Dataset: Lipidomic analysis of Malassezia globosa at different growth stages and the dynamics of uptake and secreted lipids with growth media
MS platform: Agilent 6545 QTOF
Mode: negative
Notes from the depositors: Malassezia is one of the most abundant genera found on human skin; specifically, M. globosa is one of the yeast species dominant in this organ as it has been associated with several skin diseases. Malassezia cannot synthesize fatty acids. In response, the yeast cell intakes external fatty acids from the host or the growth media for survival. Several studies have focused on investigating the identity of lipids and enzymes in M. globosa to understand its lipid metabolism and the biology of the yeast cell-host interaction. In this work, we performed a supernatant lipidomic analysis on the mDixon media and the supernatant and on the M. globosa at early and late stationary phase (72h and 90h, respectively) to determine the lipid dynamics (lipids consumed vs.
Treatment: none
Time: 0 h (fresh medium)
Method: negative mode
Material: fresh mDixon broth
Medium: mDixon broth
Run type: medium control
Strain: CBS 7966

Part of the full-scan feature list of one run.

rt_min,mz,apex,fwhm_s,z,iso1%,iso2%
10.85,168.836,1.5e3,5,-,-,-
10.86,128.002,1.2e3,1,-,-,-
10.87,239.060,2.2e3,5,1,28,-
10.87,945.206,1.5e3,6,1,70,69
10.87,223.028,1.1e3,7,-,-,-
10.87,109.041,1.1e3,7,-,-,-
10.88,415.323,1.2e3,4,-,-,-
10.90,551.470,1.9e3,9,-,-,-
10.91,125.899,1.8e3,2,-,-,-
10.91,231.011,1.1e3,5,-,-,-
10.92,767.177,1.2e3,5,1,58,-
10.92,460.314,1.1e3,6,-,-,-
10.94,177.016,1.5e3,2,-,-,-
10.97,202.002,1.1e3,5,-,-,-
11.01,339.328,1.0e3,6,-,-,-
11.04,595.103,1.4e3,4,1,52,68
11.05,218.929,1.4e3,4,-,-,-
11.07,116.025,1.3e3,3,-,-,-
11.11,231.014,1.2e3,3,-,-,-
11.11,104.021,1.1e3,4,-,-,-
11.15,123.902,1.8e3,4,-,-,-
11.15,207.010,1.5e3,5,-,-,-
11.15,170.833,2.2e3,7,-,-,-
11.15,517.322,1.1e3,30,-,-,-
11.16,128.001,1.3e3,3,-,-,-
11.16,235.023,1.2e3,5,-,-,-
11.16,231.014,1.1e3,2,-,-,-
11.17,218.032,1.8e3,3,-,-,-
11.17,247.024,1.6e3,33,-,-,-
11.17,174.828,1.1e3,8,-,-,-
11.18,577.486,3.2e3,8,1,47,-
11.19,233.029,1.2e3,14,-,-,-
11.20,136.863,1.2e3,3,-,-,-
11.24,206.015,1.2e3,6,-,-,-
11.26,103.002,1.7e3,2,-,-,-
11.27,218.052,1.1e3,2,-,-,-
11.34,192.015,1.1e3,3,-,-,-
11.36,247.061,1.3e3,3,-,-,-
11.37,471.381,1.2e3,3,-,-,-
11.38,132.923,1.6e3,5,-,-,-
11.40,206.014,1.5e3,4,-,-,-
11.40,220.028,1.1e3,7,-,-,-
11.42,221.024,1.4e3,6,-,-,-
11.42,161.004,1.4e3,2,-,-,-
11.44,230.014,1.2e3,5,-,-,-
11.44,255.233,1.2e3,6,-,-,-
11.45,148.008,1.2e3,3,-,-,-
11.45,115.921,2.3e3,2,-,-,-
11.45,128.998,1.5e3,4,-,-,-
11.47,231.014,1.2e3,10,-,-,-
11.48,160.010,1.3e3,5,-,-,-
11.49,207.010,1.2e3,9,-,-,-
11.49,132.013,2.2e3,5,-,-,-
11.49,489.312,1.5e3,4,-,-,-
11.52,232.013,2.3e3,8,-,-,-
11.52,577.486,2.6e3,6,1,46,-
11.53,129.002,1.1e3,2,-,-,-
11.56,489.316,2.0e3,44,-,-,-
11.57,104.021,1.1e3,4,-,-,-
11.57,206.015,1.4e3,5,-,-,-
11.57,460.314,1.2e3,5,-,-,-
11.59,673.543,2.7e3,5,1,60,17
11.60,489.313,2.0e3,4,-,-,-
11.61,105.018,1.5e3,2,-,-,-
11.61,107.025,1.5e3,5,-,-,-
11.63,112.007,1.6e3,2,-,-,-
11.65,104.001,1.2e3,2,-,-,-
11.66,247.024,1.3e3,3,-,-,-
11.66,207.010,1.2e3,15,-,-,-
11.67,246.026,1.4e3,5,-,-,-
11.68,545.349,1.8e3,6,-,-,-
11.68,125.899,1.6e3,2,-,-,-
11.68,915.601,1.6e3,4,1,47,-
11.69,653.517,1.8e3,5,1,58,-
11.69,544.352,1.3e3,5,-,-,-
11.71,116.025,1.4e3,2,-,-,-
11.74,102.005,1.1e3,2,-,-,-
11.78,191.016,2.1e3,16,-,-,-
11.81,245.030,1.2e3,2,-,-,-
11.82,231.014,1.2e3,2,-,-,-
11.84,247.024,1.5e3,3,-,-,-
11.84,575.470,1.2e3,3,1,48,-
11.86,553.486,1.8e3,5,1,47,-
11.86,709.648,1.7e3,9,1,64,-
11.86,129.021,1.9e3,4,-,-,-
11.87,746.611,1.8e3,7,-,-,-
11.87,177.001,1.2e3,7,-,-,-
11.88,861.221,1.8e3,5,-,-,-
11.88,975.218,1.2e3,5,1,75,-
11.89,930.212,2.5e3,5,-,-,-
11.89,959.222,2.0e3,5,1,94,-
11.89,962.218,1.4e3,4,1,57,-
11.89,958.224,1.1e3,5,-,-,-
11.89,128.998,1.1e3,9,-,-,-
11.91,961.220,1.5e3,5,-,-,-
11.91,935.209,1.2e3,5,-,-,-
11.92,862.222,1.2e3,6,1,74,-
11.93,885.220,1.6e3,7,1,80,-
11.93,532.320,1.1e3,37,-,-,-
11.93,670.544,1.0e3,5,1,49,-
